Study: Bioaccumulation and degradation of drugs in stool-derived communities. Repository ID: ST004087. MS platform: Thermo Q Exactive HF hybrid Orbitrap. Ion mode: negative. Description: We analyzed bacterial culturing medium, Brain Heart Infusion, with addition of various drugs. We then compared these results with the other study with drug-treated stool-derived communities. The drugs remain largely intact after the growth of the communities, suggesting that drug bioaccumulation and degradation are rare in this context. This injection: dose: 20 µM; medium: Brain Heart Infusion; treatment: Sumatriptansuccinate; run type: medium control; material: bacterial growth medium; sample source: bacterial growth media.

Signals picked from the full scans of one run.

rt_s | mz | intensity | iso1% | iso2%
98 | 303.027 | 1.9e5 | - | -
98 | 139.006 | 1.8e5 | - | -
98 | 249.037 | 1.6e5 | - | -
98 | 491.215 | 1.5e5 | - | -
98 | 339.096 | 1.5e5 | - | -
98 | 327.078 | 1.4e5 | - | -
98 | 621.326 | 1.4e5 | - | -
98 | 359.136 | 1.3e5 | - | -
98 | 242.117 | 5.8e5 | - | -
98 | 268.105 | 5.2e5 | - | -
98 | 140.035 | 4.7e5 | - | -
98 | 197.042 | 3.4e5 | - | -
98 | 358.162 | 3.0e5 | - | -
98 | 107.035 | 2.6e5 | - | -
98 | 616.299 | 2.1e5 | - | -
98 | 779.294 | 2.1e5 | - | -
98 | 84.950 | 2.1e5 | - | -
98 | 120.811 | 2.0e5 | - | -
98 | 450.189 | 1.9e5 | - | -
98 | 519.311 | 1.3e5 | - | -
98 | 180.052 | 5.5e5 | - | -
98 | 309.107 | 3.6e5 | - | -
98 | 341.043 | 3.2e5 | - | -
98 | 273.109 | 3.2e5 | - | -
98 | 536.309 | 1.4e5 | - | -
98 | 120.814 | 1.3e5 | - | -
98 | 236.999 | 1.3e5 | - | -
98 | 466.133 | 1.3e5 | - | -
99 | 220.098 | 4.4e5 | - | -
99 | 111.019 | 1.2e6 | - | -
99 | 167.055 | 4.3e5 | - | -
99 | 237.007 | 2.6e5 | - | -
99 | 395.077 | 1.8e5 | - | -
99 | 328.152 | 1.6e5 | - | -
99 | 281.044 | 1.3e5 | - | -
100 | 288.109 | 1.9e5 | - | -
100 | 134.076 | 9.5e5 | - | -
100 | 135.011 | 4.2e5 | - | -
100 | 518.225 | 2.9e5 | - | -
100 | 377.158 | 2.8e5 | - | -
100 | 471.173 | 2.6e5 | - | -
100 | 404.131 | 2.2e5 | - | -
100 | 285.018 | 1.5e5 | - | -
100 | 190.018 | 1.3e5 | - | -
101 | 342.987 | 1.1e6 | 21 | -
101 | 333.094 | 7.8e5 | - | -
101 | 200.056 | 6.5e5 | - | -
101 | 244.059 | 5.0e5 | - | -
101 | 452.131 | 4.9e5 | - | -
101 | 208.061 | 4.8e5 | - | -
101 | 379.082 | 3.9e5 | - | -
101 | 388.993 | 3.9e5 | - | -
101 | 405.115 | 3.3e5 | - | -
101 | 299.034 | 3.1e5 | - | -
101 | 459.175 | 3.1e5 | - | -
101 | 570.242 | 2.9e5 | - | -
101 | 146.045 | 2.5e5 | - | -
101 | 453.082 | 2.3e5 | - | -
101 | 494.122 | 2.1e5 | - | -
101 | 373.089 | 2.0e5 | - | -
101 | 421.093 | 1.9e5 | - | -
101 | 468.075 | 1.9e5 | - | -
101 | 121.297 | 1.8e5 | - | -
101 | 416.132 | 1.7e5 | - | -
101 | 224.005 | 1.6e5 | - | -
101 | 529.125 | 1.5e5 | - | -
101 | 487.114 | 1.3e5 | - | -
101 | 495.118 | 1.0e6 | 21 | -
101 | 311.050 | 3.2e5 | - | -
101 | 361.089 | 2.5e5 | - | -
101 | 360.998 | 1.7e5 | - | -
101 | 496.158 | 1.6e5 | - | -
101 | 185.076 | 1.5e5 | - | -
101 | 253.980 | 1.4e5 | - | -
101 | 475.103 | 1.3e5 | - | -
101 | 121.299 | 1.3e5 | - | -
101 | 110.024 | 8.1e5 | - | -
101 | 60.766 | 7.3e5 | - | -
101 | 60.765 | 6.0e5 | - | -
101 | 339.065 | 5.8e5 | - | -
101 | 118.040 | 5.0e5 | - | -
101 | 136.027 | 5.0e5 | - | -
101 | 72.268 | 4.6e5 | - | -
101 | 72.266 | 4.2e5 | - | -
101 | 141.019 | 3.7e5 | - | -
101 | 152.035 | 3.5e5 | - | -
101 | 381.061 | 2.6e5 | - | -
101 | 371.071 | 2.5e5 | - | -
101 | 413.183 | 2.5e5 | - | -
101 | 421.068 | 2.4e5 | - | -
101 | 432.127 | 2.4e5 | - | -
101 | 487.133 | 2.0e5 | - | -
101 | 184.958 | 1.6e5 | - | -
101 | 472.104 | 1.6e5 | - | -
101 | 349.013 | 1.3e5 | - | -
101 | 66.143 | 1.3e5 | - | -
102 | 327.024 | 1.1e6 | 16 | 33
102 | 347.073 | 1.1e6 | 13 | -
102 | 379.101 | 1.0e6 | 14 | -
102 | 385.089 | 4.3e5 | - | -
102 | 92.025 | 3.9e5 | - | -
102 | 244.130 | 2.0e5 | - | -
102 | 344.074 | 2.0e5 | - | -
102 | 534.294 | 2.0e5 | - | -
102 | 383.991 | 1.9e5 | - | -
102 | 391.136 | 1.9e5 | - | -
102 | 544.169 | 1.3e6 | 28 | -
102 | 448.158 | 9.4e5 | 20 | -
102 | 503.200 | 3.1e5 | - | -
102 | 504.184 | 2.4e5 | - | -
102 | 493.125 | 2.2e5 | - | -
102 | 181.036 | 2.2e5 | - | -
102 | 389.062 | 2.1e5 | - | -
102 | 153.030 | 1.7e5 | - | -
102 | 344.183 | 1.5e5 | - | -
102 | 507.141 | 1.4e5 | - | -
102 | 400.135 | 1.3e5 | - | -
103 | 61.987 | 8.1e5 | - | -
103 | 322.105 | 7.5e5 | - | -
103 | 262.039 | 6.0e5 | - | -
103 | 244.082 | 5.5e5 | - | -
103 | 260.114 | 5.2e5 | - | -
103 | 245.114 | 3.8e5 | - | -
103 | 103.003 | 2.6e5 | - | -
103 | 349.127 | 2.4e5 | - | -
103 | 234.956 | 2.4e5 | - | -
103 | 572.258 | 1.9e5 | - | -
103 | 517.149 | 1.8e5 | - | -
103 | 331.022 | 1.7e5 | - | -
103 | 291.083 | 1.6e5 | - | -
103 | 173.926 | 1.4e5 | - | -
103 | 245.077 | 1.3e5 | - | -
103 | 435.119 | 7.2e5 | - | -
103 | 263.071 | 6.9e5 | - | -
103 | 201.088 | 6.6e5 | - | -
103 | 518.145 | 5.5e5 | 26 | -
103 | 451.067 | 4.5e5 | - | -
103 | 386.132 | 3.2e5 | - | -
103 | 141.019 | 3.2e5 | - | -
103 | 347.111 | 2.6e5 | - | -
103 | 370.101 | 2.6e5 | - | -
103 | 358.199 | 2.4e5 | - | -
103 | 220.065 | 1.9e5 | - | -
103 | 235.082 | 1.7e5 | - | -
103 | 267.010 | 1.7e5 | - | -
103 | 249.019 | 1.5e5 | - | -
103 | 317.007 | 1.4e5 | - | -
103 | 270.146 | 1.3e5 | - | -
103 | 131.045 | 1.3e5 | - | -
104 | 354.106 | 4.8e5 | - | -
104 | 335.112 | 3.9e5 | - | -
104 | 488.179 | 3.5e5 | - | -
104 | 244.094 | 1.3e5 | - | -
104 | 169.098 | 6.1e5 | - | -
104 | 567.196 | 5.2e5 | 41 | -
104 | 471.185 | 2.8e5 | - | -
104 | 490.195 | 2.7e5 | - | -
104 | 292.083 | 1.9e5 | - | -
104 | 72.992 | 1.7e5 | - | -
104 | 78.275 | 1.4e5 | - | -
104 | 132.030 | 1.3e5 | - | -
104 | 508.216 | 1.5e6 | 26 | -
104 | 281.088 | 1.2e6 | - | -
104 | 148.043 | 9.6e5 | - | -
104 | 476.179 | 6.1e5 | - | -
104 | 167.082 | 4.4e5 | - | -
104 | 139.050 | 4.2e5 | - | -
104 | 273.146 | 2.8e5 | - | -
104 | 408.117 | 2.8e5 | - | -
104 | 413.168 | 2.8e5 | - | -
104 | 317.978 | 2.8e5 | - | -
104 | 200.069 | 2.7e5 | - | -
104 | 100.003 | 2.0e5 | - | -
104 | 403.130 | 1.4e5 | - | -
104 | 407.017 | 1.4e5 | - | -
105 | 198.088 | 1.4e6 | 8 | -
105 | 541.173 | 1.1e6 | 28 | -
105 | 188.002 | 1.0e6 | - | -
105 | 191.049 | 8.4e5 | - | -
105 | 512.157 | 8.0e5 | - | -
105 | 458.146 | 6.2e5 | 23 | -
105 | 399.152 | 5.1e5 | - | -
105 | 364.067 | 3.8e5 | - | -
105 | 305.043 | 3.2e5 | - | -
105 | 540.176 | 3.2e5 | - | -
105 | 204.981 | 3.0e5 | - | -
105 | 300.157 | 2.8e5 | - | -
105 | 411.153 | 2.8e5 | - | -
105 | 263.104 | 2.4e5 | - | -
105 | 299.125 | 2.2e5 | - | -
105 | 453.072 | 2.1e5 | - | -
105 | 165.019 | 2.1e5 | - | -
105 | 201.034 | 2.1e5 | - | -
105 | 127.050 | 1.9e5 | - | -
105 | 116.544 | 1.5e5 | - | -
105 | 78.025 | 9.0e5 | - | -
105 | 78.023 | 8.9e5 | - | -
105 | 329.135 | 7.7e5 | 16 | -
105 | 155.082 | 7.1e5 | - | -
105 | 136.991 | 5.7e5 | - | -
